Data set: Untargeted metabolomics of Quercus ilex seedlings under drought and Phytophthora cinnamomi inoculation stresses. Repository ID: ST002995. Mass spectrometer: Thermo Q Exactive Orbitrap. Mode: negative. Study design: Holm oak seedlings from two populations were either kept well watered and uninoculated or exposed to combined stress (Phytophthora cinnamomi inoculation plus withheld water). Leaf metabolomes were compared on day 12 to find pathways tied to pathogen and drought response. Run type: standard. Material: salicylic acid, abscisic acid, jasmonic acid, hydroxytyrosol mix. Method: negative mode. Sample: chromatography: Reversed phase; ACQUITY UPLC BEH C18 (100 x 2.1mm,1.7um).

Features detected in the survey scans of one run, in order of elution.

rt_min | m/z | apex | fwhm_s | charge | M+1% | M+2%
12.36 | 324.9178 | 2.0e5 | 81 | - | - | -
12.36 | 670.8589 | 1.9e5 | 21 | - | - | -
12.36 | 170.9104 | 1.3e5 | 16 | - | - | -
12.36 | 241.8921 | 1.1e5 | 6 | - | - | -
12.38 | 690.8788 | 1.2e5 | 3 | - | - | -
12.38 | 112.9593 | 1.1e5 | 6 | - | - | -
12.39 | 734.8288 | 1.9e5 | 59 | - | - | -
12.39 | 130.9836 | 1.7e5 | 38 | - | - | -
12.39 | 823.8450 | 1.5e5 | 4 | - | - | -
12.39 | 749.8403 | 1.5e5 | 8 | - | - | -
12.39 | 377.1287 | 1.3e5 | 5 | - | - | -
12.39 | 266.8822 | 1.1e5 | 7 | - | - | -
12.39 | 619.8828 | 1.1e5 | 12 | - | - | -
12.41 | 956.7811 | 2.5e5 | 84 | - | - | -
12.41 | 537.8414 | 1.6e5 | 9 | - | - | -
12.41 | 174.9082 | 1.5e5 | 55 | - | - | -
12.41 | 797.8086 | 1.4e5 | 27 | - | - | -
12.41 | 579.8184 | 1.3e5 | 7 | - | - | -
12.41 | 133.0141 | 1.1e5 | 7 | - | - | -
12.41 | 146.0000 | 1.1e5 | 5 | - | - | -
12.41 | 738.8450 | 9.3e4 | 5 | - | - | -
12.42 | 599.8634 | 2.6e5 | 31 | - | - | -
12.42 | 752.8495 | 1.5e5 | 7 | - | - | -
12.42 | 888.7473 | 1.5e5 | 11 | - | - | -
12.42 | 815.7925 | 1.4e5 | 9 | - | - | -
12.42 | 401.9254 | 1.3e5 | 6 | - | - | -
12.42 | 857.8393 | 9.0e4 | 6 | - | - | -
12.43 | 371.9007 | 1.8e5 | 26 | - | - | -
12.43 | 473.2824 | 1.5e5 | 6 | - | - | -
12.43 | 715.8464 | 1.1e5 | 12 | - | - | -
12.43 | 647.8581 | 1.1e5 | 7 | - | - | -
12.43 | 500.9146 | 1.0e5 | 6 | - | - | -
12.45 | 198.9362 | 1.6e5 | 57 | - | - | -
12.46 | 112.9456 | 3.6e5 | 24 | - | - | -
12.46 | 112.9994 | 2.1e5 | 9 | - | - | -
12.46 | 749.8109 | 1.7e5 | 23 | - | - | -
12.46 | 342.8598 | 1.5e5 | 15 | - | - | -
12.47 | 131.9473 | 1.2e5 | 10 | - | - | -
12.47 | 327.1798 | 1.0e5 | 6 | - | - | -
12.49 | 116.0254 | 1.5e5 | 61 | - | - | -
12.49 | 442.8591 | 8.6e4 | 10 | - | - | -
12.50 | 656.8360 | 5.7e5 | 92 | - | - | -
12.50 | 834.8101 | 2.1e5 | 37 | - | - | -
12.50 | 256.9306 | 2.1e5 | 85 | - | - | -
12.50 | 164.9640 | 1.4e5 | 11 | - | - | -
12.50 | 520.8082 | 1.4e5 | 7 | - | - | -
12.50 | 568.8484 | 1.3e5 | 13 | - | - | -
12.50 | 572.8696 | 1.1e5 | 12 | - | - | -
12.51 | 698.8351 | 2.6e5 | 76 | - | - | -
12.51 | 164.9444 | 1.9e5 | 85 | - | - | -
12.51 | 157.0117 | 1.7e5 | 19 | - | - | -
12.51 | 577.8672 | 1.3e5 | 11 | - | - | -
12.51 | 574.8453 | 1.2e5 | 8 | - | - | -
12.51 | 516.8260 | 1.1e5 | 4 | - | - | -
12.53 | 112.9719 | 3.0e5 | 17 | - | - | -
12.53 | 233.9477 | 2.4e5 | 57 | - | - | -
12.53 | 83.9307 | 1.3e5 | 15 | - | - | -
12.53 | 71.0138 | 1.2e5 | 20 | - | - | -
12.53 | 713.8414 | 1.2e5 | 8 | - | - | -
12.54 | 159.9820 | 2.7e5 | 63 | - | - | -
12.54 | 246.9600 | 2.5e5 | 78 | - | - | -
12.54 | 766.8225 | 2.1e5 | 93 | - | - | -
12.54 | 871.8126 | 1.5e5 | 15 | - | - | -
12.54 | 170.9105 | 1.4e5 | 15 | - | - | -
12.54 | 402.8569 | 1.0e5 | 8 | - | - | -
12.55 | 678.8151 | 1.0e6 | 98 | - | - | -
12.55 | 113.5560 | 4.5e5 | 12 | - | - | -
12.55 | 758.7863 | 1.9e5 | 20 | - | - | -
12.55 | 136.8628 | 1.3e5 | 9 | - | - | -
12.55 | 441.8924 | 1.1e5 | 9 | - | - | -
12.55 | 589.8502 | 1.0e5 | 7 | - | - | -
12.57 | 888.7930 | 3.2e5 | 95 | - | - | -
12.57 | 182.9771 | 2.8e5 | 125 | - | - | -
12.57 | 234.9486 | 1.8e5 | 33 | - | - | -
12.57 | 729.8204 | 1.5e5 | 25 | - | - | -
12.57 | 596.8539 | 1.2e5 | 5 | - | - | -
12.58 | 730.7879 | 2.6e5 | 59 | - | - | -
12.58 | 783.8050 | 1.8e5 | 20 | - | - | -
12.58 | 241.8920 | 1.4e5 | 12 | - | - | -
12.58 | 499.9176 | 1.3e5 | 7 | - | - | -
12.58 | 149.0243 | 1.0e5 | 15 | - | - | -
12.60 | 474.8526 | 2.9e5 | 57 | - | - | -
12.60 | 459.8922 | 2.6e5 | 73 | - | - | -
12.60 | 91.4608 | 2.5e5 | 18 | - | - | -
12.60 | 128.9284 | 1.4e5 | 7 | - | - | -
12.61 | 944.7483 | 2.7e5 | 70 | - | - | -
12.61 | 333.9379 | 2.2e5 | 59 | - | - | -
12.61 | 798.8155 | 1.5e5 | 9 | - | - | -
12.61 | 460.8934 | 1.4e5 | 9 | - | - | -
12.61 | 173.9094 | 1.4e5 | 8 | - | - | -
12.61 | 706.8211 | 1.4e5 | 7 | - | - | -
12.62 | 752.8200 | 6.2e5 | 92 | - | - | -
12.62 | 503.8479 | 1.6e5 | 7 | - | - | -
12.62 | 755.8572 | 1.3e5 | 6 | - | - | -
12.62 | 222.9155 | 1.2e5 | 11 | - | - | -
12.62 | 314.9054 | 1.2e5 | 7 | - | - | -
12.64 | 882.7772 | 5.0e5 | 96 | - | - | -
12.64 | 436.8940 | 3.5e5 | 84 | - | - | -
12.64 | 165.9603 | 2.8e5 | 84 | - | - | -
12.64 | 138.0195 | 1.6e5 | 19 | - | - | -
